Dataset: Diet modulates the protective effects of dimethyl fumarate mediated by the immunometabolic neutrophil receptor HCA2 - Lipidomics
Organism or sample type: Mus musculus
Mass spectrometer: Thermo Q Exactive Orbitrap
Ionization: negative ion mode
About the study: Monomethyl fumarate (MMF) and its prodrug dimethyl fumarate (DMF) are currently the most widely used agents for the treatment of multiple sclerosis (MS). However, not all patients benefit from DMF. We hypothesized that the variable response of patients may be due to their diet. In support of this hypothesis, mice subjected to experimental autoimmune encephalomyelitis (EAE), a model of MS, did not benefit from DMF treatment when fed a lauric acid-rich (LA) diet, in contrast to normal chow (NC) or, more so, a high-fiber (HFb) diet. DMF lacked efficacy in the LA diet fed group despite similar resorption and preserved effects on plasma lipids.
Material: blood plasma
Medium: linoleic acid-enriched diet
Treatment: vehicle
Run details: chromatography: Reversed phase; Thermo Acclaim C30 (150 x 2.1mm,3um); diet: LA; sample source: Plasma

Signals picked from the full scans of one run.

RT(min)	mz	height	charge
7.63	1625.074	4.9e5	1
7.63	705.554	4.2e5	-
7.63	836.544	4.2e5	1
7.63	924.627	3.9e5	-
7.63	1580.089	3.9e5	1
7.63	907.533	3.6e5	-
7.63	1693.063	3.1e5	1
7.63	877.541	2.9e5	-
7.63	1624.072	2.7e5	-
7.63	1140.481	2.5e5	-
7.63	795.518	2.2e5	-
7.63	1760.049	1.8e5	-
7.63	849.477	1.5e5	-
7.63	1762.058	1.4e5	-
7.68	1606.104	6.4e5	1
7.68	1674.093	4.3e5	1
7.68	878.620	3.5e5	-
7.68	1742.083	2.7e5	1
7.68	894.587	2.7e5	1
7.68	1811.068	2.4e5	-
7.68	1648.078	2.3e5	1
7.68	1340.736	1.5e5	-
7.74	986.535	1.2e6	1
7.74	875.491	7.0e5	1
7.74	1054.521	7.0e5	1
7.74	786.506	4.2e5	-
7.74	1122.511	3.8e5	-
7.74	864.575	3.3e5	-
7.74	796.516	2.2e5	-
7.74	840.532	1.8e5	-
7.74	841.534	1.6e5	-
7.74	1784.056	1.5e5	-
7.74	676.492	1.2e5	-
7.79	892.532	8.8e5	1
7.79	808.549	4.0e5	-
7.79	736.516	2.9e5	-
7.79	1028.505	2.8e5	-
7.79	961.524	2.2e5	-
7.79	1630.103	1.8e5	-
7.84	764.523	1.2e6	1
7.84	1613.060	1.1e6	1
7.84	703.539	8.5e5	-
7.84	1663.078	8.0e5	1
7.84	1681.049	5.8e5	1
7.84	1129.468	5.6e5	1
7.84	1638.064	5.4e5	-
7.84	1808.014	5.1e5	1
7.84	795.559	4.2e5	-
7.84	1706.051	3.6e5	-
7.84	1749.038	3.4e5	1
7.84	1732.065	3.3e5	1
7.84	583.493	3.0e5	-
7.84	2495.560	2.9e5	-
7.84	942.498	2.5e5	-
7.84	2563.552	2.5e5	-
7.84	1800.058	2.5e5	1
7.84	2471.577	2.0e5	1
7.84	1818.021	1.7e5	-
7.84	2598.550	1.6e5	-
7.84	2613.569	1.4e5	-
7.84	2574.568	1.4e5	-
7.84	969.532	1.1e5	-
7.89	762.530	1.0e6	-
7.89	1775.050	8.1e5	1
7.89	602.482	5.5e5	-
7.89	1843.038	4.7e5	1
7.89	2521.578	4.1e5	1
7.89	794.554	3.2e5	-
7.89	2497.581	3.0e5	1
7.89	2545.579	2.1e5	-
7.89	2556.582	2.1e5	-
7.89	2590.568	2.0e5	-
7.89	2474.585	1.6e5	-
7.89	2657.538	1.6e5	1
7.89	772.520	1.5e5	-
7.89	2572.579	1.3e5	-
7.89	1007.512	1.2e5	-
7.89	2644.562	1.2e5	-
7.94	693.471	8.4e5	-
7.94	1744.091	8.3e5	1
7.94	1582.102	7.3e5	-
7.94	840.577	6.6e5	1
7.94	1109.694	5.2e5	1
7.94	712.493	5.2e5	1
7.94	1650.092	4.7e5	-
7.94	816.530	4.5e5	1
7.94	871.590	4.1e5	1
7.94	1063.689	3.9e5	-
7.94	1742.060	3.6e5	1
7.94	1632.119	3.4e5	1
7.94	2488.609	3.4e5	-
7.94	2420.627	3.4e5	-
7.94	2490.621	3.3e5	-
7.94	2532.594	2.1e5	-
7.94	1786.065	2.0e5	-
7.94	2500.614	1.9e5	-
7.94	2615.568	1.6e5	1
7.94	908.564	1.6e5	1
7.94	2694.577	1.5e5	-
7.94	782.533	1.4e5	-
7.94	759.566	1.3e5	-
7.94	2568.597	1.2e5	-
7.94	1913.033	1.2e5	-
7.94	2669.563	9.6e4	-
7.94	1794.030	9.4e4	-
7.99	951.522	1.1e6	1
7.99	887.617	4.0e5	-
7.99	1812.082	3.3e5	1
7.99	1880.067	2.2e5	-
7.99	1869.053	1.6e5	1
7.99	1585.112	1.0e5	-
7.99	1193.545	7.9e4	-
8.06	1615.076	9.2e5	1
8.06	1030.523	8.2e5	1
8.06	1683.060	5.3e5	1
8.06	1019.510	4.5e5	1
8.06	708.519	4.5e5	1
8.06	1751.046	4.3e5	1
8.06	1719.079	3.2e5	-
8.06	763.508	2.6e5	-
8.06	1087.498	2.3e5	1
8.06	1819.036	2.0e5	-
8.06	648.497	1.7e5	-
8.06	1589.059	1.7e5	1
8.06	1155.482	1.5e5	-
8.06	1657.042	1.3e5	-
8.06	1955.008	1.1e5	-
8.06	976.551	9.8e4	-
8.06	1938.039	9.6e4	-
8.11	969.493	1.0e6	1
8.11	1037.481	6.4e5	-
8.11	719.488	5.4e5	-
8.11	1098.510	4.4e5	1
8.11	1166.498	2.4e5	1
8.11	782.498	2.0e5	-
8.11	968.563	1.9e5	-
8.11	1888.026	1.5e5	-
8.11	1036.550	1.3e5	-
8.15	736.492	4.6e5	-
8.15	734.532	1.3e5	-
8.15	765.579	9.4e4	-
8.21	784.551	8.0e5	1
8.21	838.561	6.6e5	1
8.21	888.502	5.4e5	-
8.21	927.523	4.7e5	1
8.26	728.524	8.9e5	1
8.26	1004.508	8.6e5	1
8.26	846.528	6.2e5	-
8.26	738.509	5.7e5	-
8.26	1072.495	5.6e5	1
8.26	844.572	3.6e5	1
8.26	1693.068	3.6e5	-
8.26	845.519	2.7e5	-
8.26	1544.096	2.4e5	1
8.26	1787.074	1.8e5	-
8.26	1080.538	1.4e5	-
8.26	1013.557	1.1e5	-
8.32	1221.782	1.1e6	1
8.32	1054.524	6.7e5	-
8.32	1674.097	5.9e5	1
8.32	1700.114	3.2e5	1
8.32	798.565	2.1e5	-
8.37	1503.110	1.1e6	-
8.37	1606.103	1.0e6	1
8.37	1632.120	5.2e5	1
8.37	1571.102	3.7e5	1
8.37	1505.120	3.4e5	-
8.37	2430.675	3.3e5	-
8.37	810.566	3.0e5	-
8.37	2497.650	2.5e5	-
8.37	1757.087	2.4e5	-
8.37	509.457	9.6e4	-
8.43	688.492	9.5e5	1
8.43	894.587	8.8e5	1
8.43	791.591	7.7e5	1
8.43	2426.663	7.4e5	1
8.43	1689.101	7.0e5	1
8.43	2462.663	6.7e5	-
8.43	2326.681	6.1e5	-
8.43	840.532	5.1e5	1
8.43	602.483	5.1e5	-
8.43	1529.126	5.0e5	1
8.43	737.538	4.9e5	-
8.43	1587.110	4.6e5	-
8.43	2308.666	4.6e5	-
8.43	2392.658	4.6e5	1
8.43	2220.691	4.3e5	-
8.43	2495.647	3.8e5	-
8.43	867.546	3.8e5	-
8.43	2310.666	3.3e5	-
8.43	2403.674	1.8e5	-
8.49	1682.135	1.2e6	1
8.49	554.479	1.2e6	-
8.49	1522.085	7.5e5	-
8.49	745.504	5.9e5	-
8.49	1648.132	5.3e5	-
8.49	1625.075	4.9e5	-
8.49	720.483	3.5e5	-
8.49	2329.641	3.5e5	-
8.49	1665.098	3.3e5	1
